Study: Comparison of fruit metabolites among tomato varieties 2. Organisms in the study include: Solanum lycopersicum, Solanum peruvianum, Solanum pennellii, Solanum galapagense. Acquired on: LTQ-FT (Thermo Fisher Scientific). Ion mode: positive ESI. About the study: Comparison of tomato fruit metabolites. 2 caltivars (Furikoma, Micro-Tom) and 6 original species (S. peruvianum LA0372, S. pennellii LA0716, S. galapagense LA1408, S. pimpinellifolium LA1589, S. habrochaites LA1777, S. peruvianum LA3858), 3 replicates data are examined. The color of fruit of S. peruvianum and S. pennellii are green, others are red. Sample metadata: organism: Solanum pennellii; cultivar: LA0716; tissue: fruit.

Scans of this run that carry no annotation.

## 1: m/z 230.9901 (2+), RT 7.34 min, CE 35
strong (>30%): 82.1415 213.0464 221.6766
medium (5-30%): 108.9986 142.2599 143.1333 173.5465 187.2358 189.1114 195.1274

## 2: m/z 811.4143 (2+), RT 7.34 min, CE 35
strong (>30%): 680.5104 736.9996
medium (5-30%): 666.2008 722.8353 728.1130 736.3749 788.3347 1164.6404 1165.5194 1222.4913

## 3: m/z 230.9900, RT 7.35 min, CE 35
strong (>30%): 132.1020 201.0852 213.1930
medium (5-30%): 71.0614 114.1281 184.9520

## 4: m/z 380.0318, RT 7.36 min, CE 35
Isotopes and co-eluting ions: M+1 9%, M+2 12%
strong (>30%): 311.9305
weak (<5%): 335.9541

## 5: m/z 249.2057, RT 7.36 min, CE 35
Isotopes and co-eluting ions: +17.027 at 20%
strong (>30%): 115.0679 173.0009
medium (5-30%): 101.1267 117.0938 230.9222
weak (<5%): 86.0223 175.0838 193.1464 227.2794 232.0813

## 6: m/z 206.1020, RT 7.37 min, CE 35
strong (>30%): 160.0040 182.9639 188.1347
medium (5-30%): 89.1025 164.0626 170.0833 175.9862 178.2044 191.0343 197.1390

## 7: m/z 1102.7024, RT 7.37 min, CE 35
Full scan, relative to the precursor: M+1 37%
strong (>30%): 665.2874 666.3291 1084.5020
medium (5-30%): 485.1743 486.2495 607.2701 647.2250 648.2833 892.2660 1044.3789

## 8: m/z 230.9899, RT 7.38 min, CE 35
strong (>30%): 113.9675 174.9142 184.1651 185.0847 213.0654 221.7406
medium (5-30%): 131.9548 147.1182 176.0658

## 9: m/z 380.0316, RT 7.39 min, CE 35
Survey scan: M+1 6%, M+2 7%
strong (>30%): 311.9716
weak (<5%): 336.0336

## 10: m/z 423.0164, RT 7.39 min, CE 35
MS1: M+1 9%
strong (>30%): 404.9715
medium (5-30%): 347.9255 360.8110 396.8451 411.4184
weak (<5%): 270.3235 283.8961 289.1801 335.2158 377.1089

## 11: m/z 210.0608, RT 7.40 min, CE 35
strong (>30%): 192.9721
medium (5-30%): 174.9435

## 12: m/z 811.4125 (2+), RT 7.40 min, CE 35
strong (>30%): 680.2504 736.7921 737.4613 788.5551
medium (5-30%): 666.3063 680.9510 722.9633 793.6978 1066.5234 1165.5419
